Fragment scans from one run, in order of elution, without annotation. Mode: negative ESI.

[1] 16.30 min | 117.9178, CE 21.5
mzs = [117.9177, 101.9228, 100.9246, 99.9244, 64.8957]
intensities = [41, 4, 17, 100, 2]

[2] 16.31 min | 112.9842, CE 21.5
mzs = [112.9842, 68.9942, 59.0488]
intensities = [9, 100, 1]

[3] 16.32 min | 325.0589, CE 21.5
mzs = [325.0587, 316.7785, 258.9886, 163.0330, 162.0244, 131.9069, 70.9097]
intensities = [100, 3, 3, 16, 30, 3, 11]

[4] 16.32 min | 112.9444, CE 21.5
mzs = [68.9942, 59.0487]
intensities = [100, 2]

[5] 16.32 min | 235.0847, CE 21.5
mzs = [215.2313, 202.9407, 201.9927, 178.0403, 173.0128, 152.0868, 146.9589, 145.0157, 128.9843, 106.9277, 90.9318]
intensities = [19, 22, 20, 28, 20, 20, 44, 100, 36, 29, 64]

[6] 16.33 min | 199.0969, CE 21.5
mzs = [199.0968, 156.8937, 155.1068, 137.0950, 110.9414, 108.9247, 96.9247, 68.9943, 68.9901, 65.8866]
intensities = [58, 19, 41, 5, 20, 5, 8, 53, 100, 5]

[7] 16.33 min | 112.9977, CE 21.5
mzs = [68.9942, 59.0488]
intensities = [100, 2]

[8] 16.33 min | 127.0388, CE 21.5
mzs = [127.0385, 83.0488]
intensities = [86, 100]

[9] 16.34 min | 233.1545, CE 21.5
mzs = [233.1541, 188.9422, 159.0651, 141.1419, 97.0640, 83.0486, 78.9017]
intensities = [100, 1, 3, 1, 1, 1, 1]

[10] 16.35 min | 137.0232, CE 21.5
mzs = [137.0233, 108.0203, 93.0330, 51.9125]
intensities = [100, 8, 77, 7]

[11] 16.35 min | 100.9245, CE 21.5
mzs = [101.0229, 100.9654, 100.9321, 100.9246, 100.9028, 99.9243]
intensities = [2, 1, 100, 36, 1, 34]

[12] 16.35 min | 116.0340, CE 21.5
mzs = [100.9245, 99.9243, 73.0280]
intensities = [4, 100, 5]

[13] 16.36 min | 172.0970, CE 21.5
mzs = [172.0966, 144.0653, 129.0541, 111.0802, 110.9677, 98.0495, 83.0483, 59.0124]
intensities = [100, 6, 7, 92, 5, 6, 6, 6]

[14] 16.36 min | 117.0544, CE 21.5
mzs = [100.9246, 99.9243, 73.0280]
intensities = [11, 100, 17]

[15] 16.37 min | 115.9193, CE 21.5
mzs = [115.9194, 99.9244]
intensities = [100, 12]

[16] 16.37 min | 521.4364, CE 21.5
mzs = [521.4363, 70.4176, 57.9387, 57.9355]
intensities = [100, 1, 6, 1]

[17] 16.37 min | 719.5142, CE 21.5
mzs = [719.5138, 690.9523, 675.0045, 657.9352, 346.1311, 283.2644, 259.8238, 255.2337, 253.1108, 79.9483]
intensities = [100, 1, 1, 1, 1, 3, 1, 2, 1, 6]

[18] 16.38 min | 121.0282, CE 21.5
mzs = [121.0282, 94.0284, 68.9775, 68.9733]
intensities = [100, 8, 55, 25]

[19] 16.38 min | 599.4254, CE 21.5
mzs = [599.4251, 581.4122, 571.4268, 273.0697, 245.0750, 166.8298, 163.0325, 162.0244, 158.9761, 147.0557, 112.9841]
intensities = [100, 8, 10, 1, 29, 1, 50, 5, 1, 4, 2]

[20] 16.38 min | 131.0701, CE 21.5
mzs = [131.0702, 113.9248, 113.0232, 99.9246, 93.0188, 87.0437, 85.0645]
intensities = [66, 100, 12, 38, 8, 79, 28]

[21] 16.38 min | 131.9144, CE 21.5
mzs = [115.9193, 100.9320, 99.9243]
intensities = [100, 5, 6]

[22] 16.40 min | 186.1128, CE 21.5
mzs = [186.1127, 158.8913, 142.8971, 142.0946, 125.0959, 125.0147, 97.0645, 52.9651]
intensities = [100, 10, 6, 2, 62, 2, 2, 2]

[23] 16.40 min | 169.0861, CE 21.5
mzs = [169.0861, 149.1280, 125.0959, 125.0593, 123.0807, 97.0642, 71.0488]
intensities = [42, 3, 100, 10, 4, 8, 6]

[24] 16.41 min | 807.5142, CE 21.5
mzs = [807.5196, 545.2841, 163.0325]
intensities = [3, 16, 100]

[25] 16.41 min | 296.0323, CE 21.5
mzs = [296.0322, 127.0851]
intensities = [100, 3]

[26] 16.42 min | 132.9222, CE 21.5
mzs = [132.9222, 116.9195, 115.9194, 100.9322, 70.9179]
intensities = [21, 4, 100, 6, 2]

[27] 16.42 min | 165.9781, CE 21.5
mzs = [165.9781, 134.0058, 70.5568]
intensities = [100, 1, 2]

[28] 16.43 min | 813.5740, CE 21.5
mzs = [631.0229, 505.3385, 388.0417, 279.2330, 269.2486, 253.0920, 235.0823, 163.0312, 104.1426, 63.0496, 62.0565]
intensities = [2, 5, 2, 75, 100, 10, 5, 3, 2, 2, 2]

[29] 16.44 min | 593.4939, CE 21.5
mzs = [593.4942, 445.9650, 293.2528, 261.2221, 220.9154, 158.9994, 123.9022, 65.9454, 65.9418]
intensities = [100, 1, 1, 2, 1, 1, 1, 5, 3]

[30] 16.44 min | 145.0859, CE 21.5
mzs = [145.0859, 116.9272, 116.9194, 115.9194, 102.0336, 101.9322, 101.0593, 100.9322, 99.9244, 99.0801, 83.0489]
intensities = [5, 4, 10, 100, 1, 5, 8, 42, 5, 3, 7]

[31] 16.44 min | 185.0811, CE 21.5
mzs = [185.0813, 156.8938, 142.0951, 141.0910, 140.8986, 130.9635, 128.9456, 125.0959, 57.9600]
intensities = [64, 100, 7, 99, 70, 7, 6, 33, 5]

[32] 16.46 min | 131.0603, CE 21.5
mzs = [131.0602, 113.9249, 99.9245, 98.9379, 87.0437, 85.0644]
intensities = [100, 41, 10, 3, 25, 10]

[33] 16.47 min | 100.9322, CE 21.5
mzs = [101.0228, 100.9322, 100.9246, 100.8988, 99.9244]
intensities = [1, 100, 31, 1, 32]

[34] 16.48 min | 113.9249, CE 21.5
mzs = [113.9249, 97.9299, 70.8919, 70.8878, 69.9976, 68.9942, 67.9431, 59.0486]
intensities = [100, 11, 5, 2, 49, 56, 1, 1]

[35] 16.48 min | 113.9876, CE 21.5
mzs = [113.9876, 97.9299, 69.9976, 68.9942, 57.0331]
intensities = [19, 26, 98, 100, 3]

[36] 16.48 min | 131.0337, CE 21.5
mzs = [131.0338, 113.9250, 113.0228, 104.1030, 99.9243, 98.9377, 87.0436, 85.0644]
intensities = [18, 100, 5, 5, 23, 6, 48, 13]

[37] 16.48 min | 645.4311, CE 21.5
mzs = [609.6579, 599.4266, 537.6160, 384.9357, 320.3916, 316.9708, 260.8044, 161.8524, 158.9744, 95.0722]
intensities = [18, 100, 21, 15, 16, 15, 18, 14, 61, 15]

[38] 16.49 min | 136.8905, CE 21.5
mzs = [136.8905, 124.0082, 93.0331]
intensities = [100, 2, 21]

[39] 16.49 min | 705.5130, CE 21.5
mzs = [705.5052, 699.9021, 660.9611, 537.1956, 447.7041, 279.2326, 251.9518, 194.9061, 189.0282, 70.9673, 70.9632]
intensities = [41, 25, 28, 36, 28, 85, 23, 23, 22, 100, 41]

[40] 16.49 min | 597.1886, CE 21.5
mzs = [163.0326, 158.9744, 138.9184, 138.0345, 128.8891, 121.9560, 115.9194, 115.0892, 112.9840, 106.0243, 100.9320, 68.9939]
intensities = [4, 100, 3, 4, 4, 4, 36, 4, 12, 4, 16, 4]

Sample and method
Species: Solanum lycopersicum
Acquired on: Thermo Q Exactive Plus Orbitrap
Strain: Moneymaker
Treatment: control (no waterlogging)
Extract: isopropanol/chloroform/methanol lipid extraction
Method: C30 reversed phase, negative mode
Material: roots
Data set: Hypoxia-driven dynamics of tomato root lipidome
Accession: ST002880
